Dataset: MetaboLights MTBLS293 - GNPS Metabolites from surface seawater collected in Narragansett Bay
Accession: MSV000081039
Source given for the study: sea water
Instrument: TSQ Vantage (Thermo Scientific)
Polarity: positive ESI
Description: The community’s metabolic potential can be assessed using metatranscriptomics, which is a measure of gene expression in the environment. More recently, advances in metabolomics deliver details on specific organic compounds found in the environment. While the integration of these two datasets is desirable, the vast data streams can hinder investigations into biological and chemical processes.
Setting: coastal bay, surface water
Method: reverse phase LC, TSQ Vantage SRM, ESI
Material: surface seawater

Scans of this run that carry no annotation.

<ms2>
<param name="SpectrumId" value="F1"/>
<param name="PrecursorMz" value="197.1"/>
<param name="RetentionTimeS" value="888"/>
<peak_mz>179.0 135.0 155.9 176.4 161.0 141.0 155.0 123.1 169.1 151.1</peak_mz>
<h>100 26 23 14 12 12 11 6 5 4</h>
</ms2>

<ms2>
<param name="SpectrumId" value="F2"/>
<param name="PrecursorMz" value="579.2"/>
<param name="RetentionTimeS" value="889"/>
<peak_mz>271.1 561.1 522.4 421.4 557.5 527.1 518.1 563.2 561.7 515.6 546.7 417.4 415.2 485.2 533.0 472.1</peak_mz>
<h>100 35 15 14 10 9 9 8 8 7 5 5 5 5 5 4</h>
</ms2>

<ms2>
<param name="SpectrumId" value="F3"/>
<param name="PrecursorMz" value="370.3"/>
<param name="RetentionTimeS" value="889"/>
<peak_mz>299.1 317.0 353.1 352.3 360.6 328.2 118.0 259.2 201.7 266.3 183.0 343.2 307.4 295.4 217.0 331.9 334.9 337.5 324.2 326.3 311.4 327.0 205.0 263.4 225.0</peak_mz>
<h>100 88 52 30 30 28 24 23 22 22 20 17 14 12 10 10 9 7 7 6 5 5 5 4 4</h>
</ms2>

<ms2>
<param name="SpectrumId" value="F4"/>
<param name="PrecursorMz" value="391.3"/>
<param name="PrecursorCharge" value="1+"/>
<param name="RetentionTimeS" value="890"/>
<peak_mz>150.0 281.1 151.0 374.9 149.0 375.5 347.3 167.0 279.3 225.3 353.1 384.8 365.5 280.0 133.7 122.9 337.2 275.3 293.4 235.2 238.7 112.7 307.0 356.5 329.0</peak_mz>
<h>100 54 47 46 32 31 30 21 21 18 18 17 17 13 11 10 9 9 9 7 7 6 6 5 5</h>
</ms2>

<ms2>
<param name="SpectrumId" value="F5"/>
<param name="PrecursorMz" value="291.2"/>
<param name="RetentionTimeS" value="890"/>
<peak_mz>273.0 245.1 249.3 291.3 237.1 255.2 108.9 246.1 250.0 100.9 209.3 215.1 231.2 171.2 150.8 163.3 193.3 233.4 273.6 213.2 211.9 207.0 197.1 183.3 184.2</peak_mz>
<h>100 47 44 43 34 33 26 25 22 14 13 12 12 12 11 10 10 10 8 8 7 6 6 6 6</h>
</ms2>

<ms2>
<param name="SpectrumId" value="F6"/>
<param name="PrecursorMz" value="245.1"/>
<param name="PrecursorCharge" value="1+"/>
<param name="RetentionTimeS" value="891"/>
<peak_mz>187.1 169.1 227.0 110.9 128.9 125.0</peak_mz>
<h>100 70 56 46 16 9</h>
</ms2>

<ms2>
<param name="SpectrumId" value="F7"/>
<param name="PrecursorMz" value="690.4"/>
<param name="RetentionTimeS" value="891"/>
<peak_mz>655.2 673.3 611.0 655.8 477.4 347.3 435.3 540.2 479.6 523.3 215.0 610.1 567.2 303.2 344.9 433.3 608.5 445.3 391.3 646.6 654.0 583.0 259.1</peak_mz>
<h>100 96 49 38 38 27 25 24 24 18 18 16 16 15 12 12 12 11 8 7 7 7 7</h>
</ms2>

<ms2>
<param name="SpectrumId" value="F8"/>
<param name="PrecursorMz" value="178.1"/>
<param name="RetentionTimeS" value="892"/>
<peak_mz>125.0 96.9 142.0 87.9 116.0 83.0 157.9 99.9 178.1 107.1 69.0 161.1 67.0</peak_mz>
<h>100 95 56 35 29 23 13 12 9 8 8 6 5</h>
</ms2>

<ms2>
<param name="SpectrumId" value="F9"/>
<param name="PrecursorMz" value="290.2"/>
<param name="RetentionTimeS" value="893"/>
<peak_mz>245.2 273.0 249.0 272.1 262.1 227.2 231.9 280.8 213.1 257.9 249.5 248.2 195.1 197.0 290.0 234.3</peak_mz>
<h>100 37 30 30 22 18 15 13 12 10 8 8 8 6 5 5</h>
</ms2>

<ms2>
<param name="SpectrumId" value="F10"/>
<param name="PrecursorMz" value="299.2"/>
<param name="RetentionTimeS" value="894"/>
<peak_mz>281.2 263.2 239.1 199.2 253.2 185.1 197.1 299.2 171.1 215.2 211.2 225.2 229.1 157.1 145.1 237.2 173.1 201.0 195.2 221.2 271.0 202.9 231.1 233.1 183.1</peak_mz>
<h>100 47 29 18 15 13 12 12 10 8 7 7 6 6 6 6 5 5 5 5 4 4 4 4 4</h>
</ms2>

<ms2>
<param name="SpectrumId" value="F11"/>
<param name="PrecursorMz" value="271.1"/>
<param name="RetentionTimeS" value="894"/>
<peak_mz>253.0 225.9 235.2 254.2 261.8 200.3 271.4 230.0 213.1 243.3</peak_mz>
<h>100 29 13 7 6 6 5 5 5 4</h>
</ms2>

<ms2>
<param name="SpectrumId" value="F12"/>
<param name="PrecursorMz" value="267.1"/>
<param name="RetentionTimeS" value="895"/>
<peak_mz>249.2 225.9 267.1 221.0 239.1 211.2 135.1 222.2 250.1 165.2 225.3 231.2 184.7 208.3 163.3 92.9 235.1 223.1 129.0 237.1 217.1 185.4 209.2 195.1 188.8 177.3 106.8</peak_mz>
<h>100 30 27 17 15 14 13 13 13 12 11 10 9 9 9 8 8 8 7 7 6 6 5 5 5 4 4</h>
</ms2>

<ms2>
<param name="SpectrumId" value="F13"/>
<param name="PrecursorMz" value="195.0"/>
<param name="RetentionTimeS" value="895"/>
<peak_mz>153.9 135.0 177.0 195.0 153.0 138.0</peak_mz>
<h>100 14 10 5 4 4</h>
</ms2>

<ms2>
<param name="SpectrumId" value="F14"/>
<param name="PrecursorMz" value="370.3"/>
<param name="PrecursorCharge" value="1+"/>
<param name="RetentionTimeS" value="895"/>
<peak_mz>259.0 146.9 318.2 241.0 353.2 300.0 282.1 128.9 199.9 175.2 299.0 211.2 219.1 321.4 316.8 311.4 111.0 370.6 325.2 358.8 308.1 354.4 122.1 330.1 354.9 335.0 323.0 339.0 184.2 264.4 336.5 188.1 301.0 312.4</peak_mz>
<h>100 90 86 85 80 55 44 35 35 20 19 17 17 16 14 14 13 11 11 10 10 10 9 9 9 8 7 6 6 6 6 5 5 5</h>
</ms2>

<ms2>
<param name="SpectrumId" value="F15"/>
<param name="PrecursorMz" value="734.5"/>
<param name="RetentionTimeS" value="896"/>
<peak_mz>699.2 717.3 391.2 215.1 523.2 303.0 716.3 699.7 347.1 692.7 389.3 432.9 688.5 705.0 478.7</peak_mz>
<h>100 65 44 37 33 29 19 18 17 14 12 11 9 9 7</h>
</ms2>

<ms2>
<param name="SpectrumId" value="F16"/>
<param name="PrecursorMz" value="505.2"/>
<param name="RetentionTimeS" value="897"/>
<peak_mz>187.1 205.1 369.2 487.1 483.1 421.2 169.2 389.3 371.5 285.3 454.8 468.8 161.1 229.3 439.0 419.1 330.2 407.1 436.3 462.2 348.9 357.0 313.3 413.1 373.2 460.5 467.0 175.1 447.5</peak_mz>
<h>100 50 46 43 41 23 21 19 19 18 18 15 15 15 13 12 11 10 10 9 9 9 8 8 6 6 6 5 5</h>
</ms2>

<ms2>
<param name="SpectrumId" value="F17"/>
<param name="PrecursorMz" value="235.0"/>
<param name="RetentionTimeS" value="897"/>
<peak_mz>179.1 194.0 235.1 217.5 216.8 175.1 193.0 153.1 189.1 141.2</peak_mz>
<h>100 48 24 14 13 8 5 4 4 4</h>
</ms2>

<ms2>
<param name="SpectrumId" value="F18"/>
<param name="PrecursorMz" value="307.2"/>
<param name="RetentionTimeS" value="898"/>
<peak_mz>289.0 271.2 109.0 290.0 233.2 261.1 151.0 137.1 154.8 179.1 153.0 195.0</peak_mz>
<h>100 15 15 14 7 6 5 5 4 4 4 4</h>
</ms2>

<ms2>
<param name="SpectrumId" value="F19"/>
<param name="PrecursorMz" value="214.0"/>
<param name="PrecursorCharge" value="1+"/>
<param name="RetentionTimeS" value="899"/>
<peak_mz>172.9 193.6 214.1 157.9 197.1 168.0 172.1 88.0 130.7 116.0 195.1 169.1 165.3 140.1 196.3 83.1 166.9 153.9 164.3 159.2 163.2 186.1 142.8 106.8 182.3 121.1 95.8 82.2 114.9 109.0 94.0 179.2</peak_mz>
<h>100 73 59 49 47 30 26 21 18 16 16 15 12 11 11 11 11 7 7 6 6 6 5 5 5 5 5 5 5 4 4 4</h>
</ms2>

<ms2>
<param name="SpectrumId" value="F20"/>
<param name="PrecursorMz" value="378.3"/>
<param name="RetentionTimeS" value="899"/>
<peak_mz>360.9 288.9 145.0 337.3 217.1 288.3 332.9 364.2 319.3 360.1 341.7 351.2</peak_mz>
<h>100 38 27 18 13 8 7 6 6 5 5 4</h>
</ms2>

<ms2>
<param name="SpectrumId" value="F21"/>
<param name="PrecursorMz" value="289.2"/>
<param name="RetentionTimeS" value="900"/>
<peak_mz>271.1 179.1 233.3 247.8 215.3 229.0 231.2 136.8 253.1 220.9 147.0 145.0 261.2 242.9 189.1 210.9 203.3 109.0 150.9 289.2 226.2 166.2 153.1 139.0 213.0 230.6 247.1 171.2 201.4</peak_mz>
<h>100 52 40 36 21 17 17 16 15 15 14 13 12 11 9 8 8 6 6 6 5 5 5 5 5 4 4 4 4</h>
</ms2>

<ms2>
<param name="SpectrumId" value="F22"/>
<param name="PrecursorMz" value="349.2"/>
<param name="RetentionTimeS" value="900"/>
<peak_mz>331.1 313.0 289.5 317.2 308.1 331.6 277.2 313.6 247.2 349.4 285.2 291.2 203.3 253.3 266.2 200.9 163.2 239.1 205.1 150.9 287.5 303.3 294.8</peak_mz>
<h>100 38 23 17 15 14 13 12 12 11 10 9 9 8 7 7 7 6 5 5 4 4 4</h>
</ms2>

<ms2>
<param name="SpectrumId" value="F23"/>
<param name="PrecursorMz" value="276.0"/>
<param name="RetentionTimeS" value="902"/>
<peak_mz>234.8 259.1 258.1 276.1 255.3 255.8 183.0 257.2 215.2 246.1 233.2 220.2 184.1 239.3 252.0 203.9</peak_mz>
<h>100 27 15 14 11 9 8 8 7 7 5 5 5 4 4 4</h>
</ms2>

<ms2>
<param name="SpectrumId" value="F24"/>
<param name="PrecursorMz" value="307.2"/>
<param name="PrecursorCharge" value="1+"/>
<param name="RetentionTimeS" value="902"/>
<peak_mz>290.1 108.9 289.2 272.2 110.0 137.0 230.2 254.2 271.1 234.2 153.0 290.9 263.2 126.9 136.0</peak_mz>
<h>100 19 12 10 10 9 8 7 6 6 5 5 4 4 4</h>
</ms2>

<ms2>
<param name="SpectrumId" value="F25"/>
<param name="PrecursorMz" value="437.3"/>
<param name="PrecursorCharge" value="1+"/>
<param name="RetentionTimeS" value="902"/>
<peak_mz>392.0 391.2 419.0 401.0 375.4 428.7</peak_mz>
<h>100 16 12 8 5 5</h>
</ms2>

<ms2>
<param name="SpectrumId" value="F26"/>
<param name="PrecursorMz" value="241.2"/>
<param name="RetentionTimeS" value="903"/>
<peak_mz>223.0 224.1 205.1 109.0 171.0 191.3 129.0 200.1 195.8 199.0 241.2 209.0 116.1 231.9 220.5 213.0 140.0 143.0 157.2 140.9 195.0 126.3</peak_mz>
<h>100 71 24 17 15 14 12 11 11 11 11 9 9 8 8 8 6 6 6 6 5 5</h>
</ms2>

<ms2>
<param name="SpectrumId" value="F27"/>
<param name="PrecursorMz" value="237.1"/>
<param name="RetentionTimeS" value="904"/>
<peak_mz>159.1 219.1 181.0 177.1 237.0 131.1 163.1 201.1 149.1 195.2 173.1 196.0 107.1 119.0 209.1 137.1</peak_mz>
<h>100 52 33 30 11 11 11 11 10 7 6 5 5 4 4 4</h>
</ms2>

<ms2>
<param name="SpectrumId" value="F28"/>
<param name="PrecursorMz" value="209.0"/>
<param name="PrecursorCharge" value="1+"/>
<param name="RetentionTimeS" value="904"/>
<peak_mz>127.0 209.2 191.1 149.1 167.9 153.0 193.1 167.2 164.1 188.1 139.0 173.1 192.2 181.2 147.2 200.1 177.1 108.9</peak_mz>
<h>100 88 67 30 17 17 14 12 9 9 9 8 7 7 6 5 4 4</h>
</ms2>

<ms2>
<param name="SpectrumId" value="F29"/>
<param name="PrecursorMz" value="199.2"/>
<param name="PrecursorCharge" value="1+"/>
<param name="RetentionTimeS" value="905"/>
<peak_mz>157.9 199.1 181.1 83.0 97.1 157.1 84.0 98.1 122.2 96.1</peak_mz>
<h>100 63 23 6 6 5 5 5 5 4</h>
</ms2>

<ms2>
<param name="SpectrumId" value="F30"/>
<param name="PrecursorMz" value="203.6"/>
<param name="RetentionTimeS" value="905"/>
<peak_mz>185.0 157.0 171.2 159.2 186.1 143.0 161.0 150.0 176.2 183.2 180.2 161.9 187.1 189.2 131.9 177.0 158.2 148.2 175.2 85.0 111.0 142.1 167.5 85.9 173.0 145.3 163.0</peak_mz>
<h>100 48 37 37 33 32 27 26 24 22 18 17 11 10 9 8 8 7 7 7 6 6 5 5 4 4 4</h>
</ms2>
